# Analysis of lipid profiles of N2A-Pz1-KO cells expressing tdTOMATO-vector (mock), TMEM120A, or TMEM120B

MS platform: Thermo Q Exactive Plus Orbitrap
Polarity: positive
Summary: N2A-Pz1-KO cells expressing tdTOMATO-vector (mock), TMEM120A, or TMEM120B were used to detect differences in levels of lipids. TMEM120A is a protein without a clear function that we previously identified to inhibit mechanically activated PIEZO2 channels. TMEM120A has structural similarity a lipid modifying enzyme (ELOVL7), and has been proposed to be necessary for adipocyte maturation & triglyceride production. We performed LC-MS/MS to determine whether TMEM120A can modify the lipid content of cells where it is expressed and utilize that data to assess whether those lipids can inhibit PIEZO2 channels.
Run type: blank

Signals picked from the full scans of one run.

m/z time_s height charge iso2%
309.1817 477 2.4e4 - -
355.2832 477 2.3e4 - -
524.4778 477 2.1e4 - -
335.2185 477 1.7e4 - -
438.3416 477 1.6e4 - -
402.2841 477 1.5e4 - -
365.1913 477 1.5e4 - -
413.2290 477 5.6e4 1 -
332.1191 477 5.3e4 - -
314.2319 477 3.7e4 - -
459.3547 477 3.6e4 - -
615.9459 477 2.2e4 - -
342.3359 477 1.5e4 - -
402.3207 477 1.4e4 - -
344.1039 478 4.7e4 - -
366.2478 478 1.9e4 - -
459.8635 478 1.6e4 - -
514.8988 478 3.6e4 - -
474.9515 478 2.6e4 - -
384.3098 478 2.6e4 - -
880.7520 478 2.3e4 - -
340.2838 478 2.1e4 - -
388.3201 478 1.9e4 - -
378.2843 478 1.4e4 - -
465.9235 479 3.3e4 - -
352.3202 479 3.1e4 - -
342.2269 479 3.0e4 - -
460.8572 479 2.8e4 - -
309.2780 479 2.6e4 - -
303.1948 479 1.8e4 - -
412.3777 479 1.6e4 - -
458.3466 479 1.5e4 - -
375.1558 479 1.4e4 - -
329.1714 479 1.3e4 - -
302.2319 479 3.4e4 - -
345.2626 479 1.9e4 - -
339.2928 479 1.8e4 - -
432.3309 479 1.5e4 - -
597.8990 479 1.4e4 - -
884.7463 480 3.2e4 - -
348.3099 480 2.7e4 - -
323.0672 480 2.4e4 - -
432.2946 480 2.1e4 - -
415.2678 480 1.6e4 - -
374.3045 480 2.8e4 - -
309.2417 480 2.6e4 - -
367.2878 480 2.5e4 - -
318.3270 481 3.5e4 - -
321.1488 481 3.2e4 - -
422.2012 481 2.7e4 - -
316.1537 481 2.0e4 - -
358.2005 481 1.8e4 - -
515.9952 481 1.8e4 - -
360.3182 481 1.5e4 - -
354.2630 481 4.0e4 - -
372.1351 481 3.7e4 - -
328.2110 481 3.6e4 - -
437.8816 481 3.6e4 - -
373.2191 481 3.2e4 - -
372.3099 481 3.0e4 - -
538.4932 481 2.4e4 - -
350.1377 481 2.1e4 - -
352.1594 481 1.9e4 - -
355.2878 481 1.7e4 - -
428.2425 481 1.6e4 - -
451.2580 482 4.1e4 - -
320.9184 482 3.5e4 - -
398.3256 482 2.7e4 - -
327.2522 482 2.5e4 - -
510.9046 482 2.4e4 - -
347.1820 482 2.4e4 - -
658.9956 482 1.8e4 - -
432.2371 482 1.5e4 - -
320.2786 482 1.5e4 - -
491.9578 482 1.4e4 - -
390.2839 482 1.4e4 - -
886.7434 482 3.2e4 - -
740.4310 482 3.0e4 - -
551.9306 482 2.9e4 - -
537.9508 482 2.8e4 - -
591.2493 482 2.2e4 - -
322.9155 482 2.0e4 - -
452.3209 482 2.0e4 - -
370.2577 482 1.8e4 - -
509.3059 482 1.8e4 - -
341.2298 482 1.4e4 - -
472.8374 483 4.4e4 - -
488.9226 483 4.1e4 - -
517.9921 483 3.0e4 - -
317.2313 483 2.9e4 - -
367.2447 483 2.9e4 - -
328.2837 483 2.2e4 - -
349.2573 483 2.0e4 - -
332.1148 483 1.7e4 - -
350.2163 483 1.4e4 - -
308.2425 484 2.0e4 - -
386.1952 484 1.9e4 - -
384.2734 484 1.6e4 - -
414.3205 484 1.6e4 - -
321.2627 484 3.7e4 - -
512.9016 484 3.6e4 - -
414.3569 484 2.9e4 - -
346.2580 484 2.6e4 - -
544.8279 484 2.5e4 - -
679.2497 484 2.3e4 - -
305.2105 484 2.2e4 - -
392.2269 484 2.1e4 - -
319.2261 484 2.1e4 - -
301.2365 484 1.9e4 - -
888.7404 484 1.6e4 - -
402.3567 484 1.5e4 - -
882.7489 485 3.0e4 - -
402.2099 485 2.9e4 - -
361.3303 485 2.8e4 - -
840.5658 485 2.7e4 - -
406.3517 485 2.6e4 - -
503.9763 485 2.1e4 - -
338.9620 485 1.3e4 - -
392.3361 485 4.0e4 - -
481.9362 485 3.9e4 - -
442.2579 485 3.6e4 - -
322.2369 485 3.3e4 - -
494.9136 485 2.7e4 - -
447.2829 485 2.6e4 - -
372.2737 485 2.4e4 - -
884.5922 485 1.8e4 - -
459.0936 485 1.7e4 - -
416.3359 485 1.6e4 - -
300.1644 486 4.0e4 - -
438.8754 486 3.9e4 - -
433.2670 486 3.8e4 - -
709.2874 486 3.1e4 - -
404.3347 486 3.0e4 - -
314.3045 486 2.8e4 - -
486.2969 486 2.7e4 - -
519.9892 486 2.3e4 - -
339.2928 486 2.3e4 - -
489.9608 486 1.9e4 - -
369.1686 486 1.6e4 - -
445.3124 486 1.5e4 - -
328.3202 486 5.0e4 - -
463.9266 486 5.0e4 - -
318.9214 486 4.0e4 - -
332.1905 486 3.4e4 - -
350.2893 486 3.0e4 - -
444.1832 486 3.0e4 - -
358.2581 486 2.9e4 - -
437.2424 486 2.7e4 - -
372.3464 486 2.1e4 - -
356.2059 486 2.0e4 - -
487.9635 486 2.0e4 - -
325.2195 486 1.8e4 - -
603.2553 486 1.6e4 - -
500.3125 487 4.0e4 - -
356.2788 487 3.4e4 - -
418.2487 487 3.3e4 - -
455.9017 487 3.2e4 - -
376.2686 487 2.1e4 - -
411.3137 487 1.8e4 - -
428.3364 487 1.8e4 - -
378.2842 487 1.4e4 - -
310.2342 487 3.5e4 - -
346.1613 487 3.4e4 - -
308.1848 487 3.2e4 - -
359.3308 487 3.1e4 - -
311.1821 487 3.0e4 - -
377.2161 487 2.9e4 - -
399.1921 487 2.8e4 - -
797.5432 487 2.3e4 - -
546.8251 487 2.2e4 - -
308.2576 487 1.7e4 - -
396.2946 487 1.6e4 - -
597.8990 487 1.6e4 - -
447.1380 488 4.7e4 - -
532.2854 488 3.1e4 - -
330.2267 488 2.9e4 - -
328.2474 488 2.6e4 - -
430.3519 488 1.8e4 - -
316.2112 488 1.5e4 - -
602.3635 488 1.3e4 - -
416.2189 488 3.0e4 - -
400.3049 488 2.3e4 - -
474.8343 488 1.4e4 - -
304.2475 489 4.4e4 - -
363.1874 489 2.0e4 - -
348.2373 489 1.6e4 - -
471.2692 489 4.0e4 - -
459.9323 489 3.1e4 - -
536.8852 489 2.3e4 - -
327.1942 489 2.1e4 - -
344.2422 489 2.0e4 - -
371.3143 489 2.0e4 - -
370.2943 489 1.9e4 - -
451.9155 489 1.8e4 - -
320.2787 489 1.7e4 - -
362.3254 489 1.4e4 - -
306.2267 490 4.3e4 - -
350.2528 490 3.4e4 - -
324.2371 490 2.5e4 - -
329.1527 490 2.4e4 - -
702.3254 490 2.1e4 - -
491.8734 490 1.3e4 - -
616.4616 490 2.9e4 - -
388.3413 490 2.8e4 - -
311.2193 490 2.7e4 - -
338.2531 490 2.4e4 - -
390.2838 490 2.3e4 - -
374.3253 490 2.0e4 - -
347.9691 490 2.0e4 - -
654.9999 490 1.9e4 - -
359.2183 490 1.7e4 - -
466.3898 490 1.3e4 - -
460.2928 491 4.4e4 - -
796.5397 491 3.9e4 - -
388.2684 491 2.4e4 - -
317.2105 491 2.0e4 - -
523.8993 491 2.0e4 - -
372.2409 491 1.8e4 - -
468.3886 491 1.5e4 - -
402.3567 491 1.3e4 - -
375.1987 491 4.8e4 - -
410.3255 491 3.4e4 - -
307.1877 491 2.8e4 - -
597.9101 491 2.7e4 - -
390.3567 491 2.3e4 - -
372.2734 491 2.1e4 - -
617.9781 491 1.8e4 - -
533.9199 491 1.8e4 - -
414.3205 491 1.7e4 - -
457.0932 492 3.9e4 - -
509.1622 492 3.1e4 - -
378.9769 492 1.7e4 - -
607.9569 492 1.5e4 - -
489.9607 492 1.3e4 - -
303.2522 492 3.6e4 - -
329.3154 492 3.5e4 - -
440.2667 492 3.1e4 - -
414.1122 492 2.4e4 - -
319.3029 492 2.1e4 - -
371.1974 492 2.0e4 - -
305.2101 492 2.0e4 - -
308.2424 492 1.7e4 - -
626.9686 492 1.7e4 - -
428.3727 492 1.5e4 - -
397.3345 493 2.4e4 - -
392.9927 493 2.2e4 - -
315.1349 493 1.8e4 - -
328.2838 493 1.7e4 - -
349.9695 493 1.7e4 3 -
498.3990 493 4.9e4 1 -
372.1538 493 3.5e4 - -
408.3465 493 1.7e4 - -
318.2268 493 1.7e4 - -
515.4231 494 4.4e4 - -
416.2666 494 2.5e4 - -
381.3395 494 1.8e4 - -
380.3634 494 1.7e4 - -
332.1905 494 1.6e4 - -
572.4356 494 3.5e4 - -
439.1491 494 2.5e4 - -
315.2522 494 2.1e4 - -
412.3411 494 1.9e4 - -
345.2626 494 1.8e4 - -
538.2427 494 1.7e4 - -
423.3864 495 4.2e4 - -
310.2853 495 2.3e4 - -
319.2471 495 2.1e4 - -
336.1677 495 2.1e4 - -
542.2058 495 1.9e4 - -
554.3314 495 1.6e4 - -
401.2865 495 1.5e4 - -
364.2683 495 3.9e4 - -
344.2787 495 3.0e4 - -
354.3110 495 2.2e4 - -
374.2527 495 2.2e4 - -
402.3206 495 1.6e4 - -
529.4131 495 1.5e4 - -
356.3150 496 2.9e4 - -
303.2312 496 2.7e4 - -
487.2164 496 2.5e4 - -
416.3725 496 2.5e4 - -
380.3166 496 2.0e4 - -
320.2787 496 1.8e4 - -
323.2184 496 1.7e4 - -
337.2731 496 1.7e4 - -
325.2339 496 4.1e4 - -
400.3413 496 2.5e4 - -
370.3669 496 2.4e4 - -
312.2161 496 2.1e4 - -
354.3357 496 2.0e4 - -
376.2686 496 2.0e4 - -
593.9046 496 1.9e4 - -
583.9202 496 1.4e4 - -
428.2998 496 1.4e4 - -
378.9770 496 1.4e4 - -
375.1558 497 2.0e4 - -
346.3308 497 1.4e4 - -
314.2681 498 3.8e4 - -
487.3917 498 3.3e4 - -
321.1453 498 2.7e4 - -
516.4263 498 2.2e4 - -
346.1631 498 1.9e4 - -
450.3778 498 1.7e4 - -
567.9085 498 1.7e4 - -
408.2943 498 1.6e4 - -
528.4096 498 5.1e4 - -
358.2637 498 4.4e4 - -
422.3637 498 3.4e4 - -
328.2110 498 2.0e4 - -
316.2474 499 4.3e4 - -
362.2528 499 3.5e4 - -
324.2371 499 2.4e4 - -
332.2052 499 1.6e4 - -
356.3516 499 4.5e4 - -
393.1347 499 2.8e4 - -
651.0056 499 2.1e4 - -
314.2762 499 1.5e4 - -
310.2853 500 5.4e4 - -
374.2893 500 3.1e4 - -
388.2528 500 2.1e4 - -
388.3046 500 2.0e4 - -
371.2390 500 1.6e4 - -
330.2631 500 3.5e4 - -
440.2914 500 3.0e4 - -
334.2943 500 2.7e4 - -
317.1505 501 4.8e4 - -
308.2060 501 2.0e4 - -
368.3152 501 1.9e4 - -
384.3460 501 4.4e4 - -
358.1496 501 3.0e4 - -
390.1687 501 2.8e4 - -
412.2088 501 2.6e4 - -
468.3523 501 2.4e4 - -
470.3018 502 3.1e4 - -
473.3424 502 3.3e4 - -
325.2728 502 2.9e4 - -
344.3151 503 5.4e4 - -
409.1296 503 4.4e4 - -
330.2994 503 4.3e4 - -
325.2195 503 3.9e4 - -
322.2944 503 3.2e4 - -
322.1853 503 2.4e4 - -
365.3445 503 2.4e4 - -
621.9726 503 5.0e4 - -
339.2497 503 4.1e4 - -
318.2420 503 3.7e4 - -
646.0092 503 3.1e4 - -
375.3076 504 5.4e4 - -
370.2003 504 3.6e4 - -
309.2029 504 2.9e4 - -
329.2080 504 2.9e4 - -
361.0014 505 5.2e4 - -
327.2522 505 2.8e4 - -
650.0034 505 4.9e4 - -
361.2918 506 4.8e4 - -
378.4820 506 4.4e4 - -
556.4407 507 4.7e4 - -
414.2627 507 4.4e4 - -
397.3343 507 5.1e4 - -
436.8781 507 3.9e4 - -
338.1072 508 4.7e4 - -
314.2679 508 4.0e4 - -
378.0130 509 4.7e4 - -
474.3051 509 4.3e4 - -
327.2134 509 3.9e4 - -
330.2629 509 5.5e4 - -
355.2790 509 4.8e4 - -
313.2150 510 4.9e4 - -
345.2276 510 4.8e4 - -
740.4678 511 5.1e4 - -
378.3280 511 4.4e4 - -
591.8861 511 3.8e4 - -
339.2134 512 5.3e4 - -
391.1079 512 4.4e4 - -
360.9568 512 4.1e4 3 -
765.3989 512 5.3e4 - -
357.2411 512 4.2e4 - -
551.8943 513 5.5e4 - -
375.3077 513 5.2e4 - -
345.1598 513 5.1e4 - -
369.2947 514 3.5e4 - -
398.3254 514 4.3e4 - -
414.2627 514 3.7e4 - -
378.0143 514 2.7e4 - -
320.2424 514 2.7e4 - -
326.2318 515 3.7e4 - -
611.9511 515 3.5e4 - -
400.2472 515 3.5e4 - -
397.3344 515 3.2e4 - -
386.3256 515 3.0e4 - -
331.2471 515 2.4e4 - -
361.0035 516 4.4e4 - -
317.1142 516 4.3e4 - -
354.9393 516 3.7e4 - -
352.2860 516 2.9e4 - -
440.4092 516 2.6e4 - -
390.2841 516 2.5e4 - -
501.4075 516 4.6e4 - -
414.2836 516 4.0e4 - -
420.2777 516 3.8e4 - -
